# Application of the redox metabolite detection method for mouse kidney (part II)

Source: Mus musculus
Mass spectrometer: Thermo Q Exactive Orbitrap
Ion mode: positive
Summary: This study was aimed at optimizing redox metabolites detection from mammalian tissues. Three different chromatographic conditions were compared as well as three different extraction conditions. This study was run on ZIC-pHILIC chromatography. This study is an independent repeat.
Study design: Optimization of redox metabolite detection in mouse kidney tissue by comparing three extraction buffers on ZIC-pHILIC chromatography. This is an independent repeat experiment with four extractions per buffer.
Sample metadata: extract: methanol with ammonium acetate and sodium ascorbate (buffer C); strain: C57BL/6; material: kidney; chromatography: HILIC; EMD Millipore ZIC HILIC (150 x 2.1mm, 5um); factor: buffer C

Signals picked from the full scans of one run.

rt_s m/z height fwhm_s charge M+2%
204 246.170 8.7e6 19 1 -
204 233.092 1.7e6 16 1 -
204 278.150 1.3e6 15 1 -
211 427.117 2.5e6 24 - -
216 271.074 2.0e6 21 1 5
216 239.175 1.8e6 22 1 -
219 74.096 9.6e6 6 - -
222 124.087 1.4e6 6 - -
223 413.138 1.9e6 25 1 -
225 74.096 9.6e6 13 - -
225 377.145 1.7e6 19 1 -
226 297.144 2.3e6 27 1 -
226 307.059 1.3e6 19 1 -
231 131.034 2.6e6 16 1 -
234 232.154 5.5e7 21 1 1
235 74.096 8.8e6 9 - -
235 150.112 1.5e6 19 1 -
241 74.096 9.5e6 80 - -
243 190.107 1.8e6 37 1 -
244 172.097 3.1e6 25 - -
246 189.123 2.0e6 27 1 -
247 191.048 2.9e7 25 1 4
250 134.027 1.2e7 22 - -
250 268.104 6.2e6 21 1 -
252 217.118 3.6e6 27 1 -
252 88.022 1.4e6 24 - -
254 180.087 4.6e6 34 1 -
257 220.118 2.9e7 25 1 1
257 284.079 2.2e7 24 1 4
257 309.075 8.4e6 22 1 5
257 257.113 6.8e6 19 1 -
257 144.982 1.4e6 73 - -
263 136.062 4.0e7 7 - -
263 171.076 1.8e6 28 - -
268 139.050 1.8e6 19 1 -
269 136.062 5.1e7 6 - -
271 334.113 2.0e6 22 1 -
272 176.092 2.8e6 25 1 -
272 289.055 2.4e6 22 1 -
274 137.065 3.3e6 19 1 -
274 144.982 1.4e6 13 - -
280 158.118 3.0e6 6 - -
281 144.982 1.5e6 21 1 50
284 227.125 3.0e6 16 1 -
284 166.072 1.5e6 21 - -
286 114.066 4.0e7 19 1 -
286 218.139 3.1e7 21 1 1
287 416.111 1.8e6 29 1 32
289 141.066 3.2e6 26 1 -
296 166.086 4.6e7 21 1 -
296 120.081 1.3e7 21 1 -
296 176.113 4.4e6 21 - -
296 212.095 2.6e6 170 1 5
296 413.137 2.3e6 23 1 4
297 158.117 2.5e7 21 1 -
297 113.035 2.8e6 22 1 -
297 290.009 2.4e6 18 1 9
297 245.077 1.7e6 22 1 -
299 159.028 6.2e6 6 - -
300 144.982 1.3e6 18 1 -
303 302.124 3.7e6 12 1 -
303 138.043 3.0e6 7 - -
303 229.154 1.5e6 22 1 -
303 297.111 1.5e6 25 - -
305 252.053 8.2e7 29 1 4
305 360.201 1.8e6 34 1 -
306 148.060 2.3e6 48 - -
306 206.048 2.2e6 35 1 5
306 137.040 1.5e6 13 - -
309 182.104 1.7e7 18 1 -
309 284.079 8.2e6 22 - -
309 138.043 4.3e6 15 - -
311 137.046 2.8e8 19 1 -
313 159.028 1.7e7 15 - -
313 273.084 3.2e6 19 1 -
313 362.086 1.7e6 41 1 -
315 137.041 1.8e6 19 - -
318 121.072 3.4e6 6 - -
319 144.102 2.2e7 6 - -
319 159.028 2.0e7 6 - -
319 311.040 1.3e6 22 1 10
321 295.066 1.7e7 23 1 -
321 175.002 9.3e6 28 1 8
322 74.096 7.6e6 12 - -
324 159.028 2.3e7 12 1 -
325 410.074 1.4e6 35 1 -
327 268.140 3.2e6 13 1 -
327 86.096 2.7e6 7 - -
327 401.251 2.4e6 22 1 -
331 121.072 7.1e6 19 1 -
333 262.164 1.6e7 22 1 1
333 274.035 7.7e6 18 1 4
334 144.102 7.6e7 21 1 -
334 132.102 3.0e7 22 1 -
334 86.096 4.8e6 9 1 -
334 130.050 3.6e6 6 - -
334 76.076 1.5e6 4 - -
336 217.068 3.2e6 16 - -
337 139.119 1.9e6 16 - -
338 219.170 2.5e6 13 1 -
338 212.113 1.8e6 21 - -
340 145.105 4.6e6 7 - -
340 86.096 4.1e6 9 1 -
341 76.076 3.8e6 9 - -
343 184.058 2.1e6 18 1 -
343 427.108 1.7e6 16 1 -
344 291.070 2.2e7 32 1 -
344 271.140 3.0e6 32 - -
344 151.144 1.3e6 12 - -
346 145.049 6.0e6 21 1 -
346 76.076 4.9e6 12 - -
346 162.069 1.6e6 21 - -
349 162.076 2.2e8 22 1 1
349 130.050 1.5e7 15 1 -
349 116.071 7.8e6 21 - -
349 204.133 1.8e6 9 - -
349 202.119 1.3e6 18 - -
350 307.043 1.0e7 28 1 9
350 84.044 2.4e6 25 - -
352 204.123 3.9e8 19 1 1
352 137.046 1.1e8 28 1 -
352 269.088 6.5e7 26 1 -
352 559.151 1.5e7 23 1 -
352 430.157 1.5e7 22 1 -
352 314.145 6.5e6 18 1 -
352 575.125 3.7e6 24 1 10
352 688.156 1.8e6 19 1 -
352 130.086 1.5e6 15 - -
353 193.155 8.9e6 12 1 -
356 118.080 2.6e6 18 - -
356 138.043 1.8e6 26 - -
358 321.202 1.0e7 12 1 -
359 537.169 5.7e6 21 1 7
359 257.147 3.5e6 10 1 -
361 118.093 2.8e6 21 - -
362 118.090 8.6e6 22 - -
363 235.165 1.1e8 16 1 1
363 118.082 8.5e6 16 - -
363 118.120 2.7e6 13 - -
363 198.087 1.5e6 7 - -
365 132.102 1.1e7 16 - -
365 118.091 1.1e7 23 - -
365 359.103 8.9e6 13 1 5
365 118.081 4.7e6 22 - -
365 267.134 2.0e6 10 - -
365 118.096 1.9e6 16 - -
365 141.066 1.5e6 10 - -
366 118.092 6.3e6 19 1 38
366 118.121 3.5e6 16 - -
366 118.052 3.3e6 26 - -
366 118.094 2.1e6 15 - -
366 118.077 1.7e6 12 - -
369 118.086 1.6e9 23 1 -
369 119.089 8.9e7 23 1 1
371 473.178 2.7e6 16 1 -
372 118.082 8.8e6 10 1 -
374 150.058 3.7e7 16 1 5
374 118.083 6.4e6 6 1 -
375 138.055 1.1e7 6 - -
375 133.032 4.6e6 13 1 -
377 74.096 6.2e6 28 - -
377 156.072 2.9e6 15 - -
378 248.149 3.0e7 18 1 1
378 205.097 1.3e7 18 1 -
378 189.087 1.1e7 12 1 -
378 188.071 6.2e6 19 1 -
378 309.075 3.4e6 15 - -
378 192.050 2.9e6 46 - -
378 211.069 2.1e6 12 1 -
383 179.048 1.2e7 22 1 6
383 74.096 6.5e6 87 - -
383 251.069 3.0e6 16 1 5
383 393.169 2.9e6 15 1 -
386 162.022 1.9e6 22 1 5
386 139.050 1.7e6 13 - -
387 138.055 8.1e7 10 1 -
387 339.059 2.9e6 16 1 -
388 244.079 2.1e6 25 - -
390 119.090 4.9e6 12 - -
390 119.016 1.4e6 16 1 6
394 187.037 7.4e6 16 1 -
394 157.061 6.3e6 16 1 1
394 204.087 4.9e6 25 1 -
394 113.000 3.5e6 15 - -
394 222.097 2.7e6 22 1 -
394 267.155 1.4e6 21 - -
394 186.076 1.3e6 25 1 -
396 232.094 2.1e6 15 1 -
396 209.018 1.9e6 16 1 -
402 191.103 1.6e6 21 - -
405 295.129 2.2e6 18 1 -
406 194.048 5.8e6 31 - -
406 261.144 5.7e6 15 1 1
408 263.069 2.1e6 15 1 6
411 251.069 3.1e6 19 1 4
411 301.150 1.7e6 16 1 -
412 148.097 2.0e6 19 1 -
414 104.071 6.1e6 22 1 -
417 170.092 1.1e8 9 - -
417 155.010 5.4e6 10 1 -
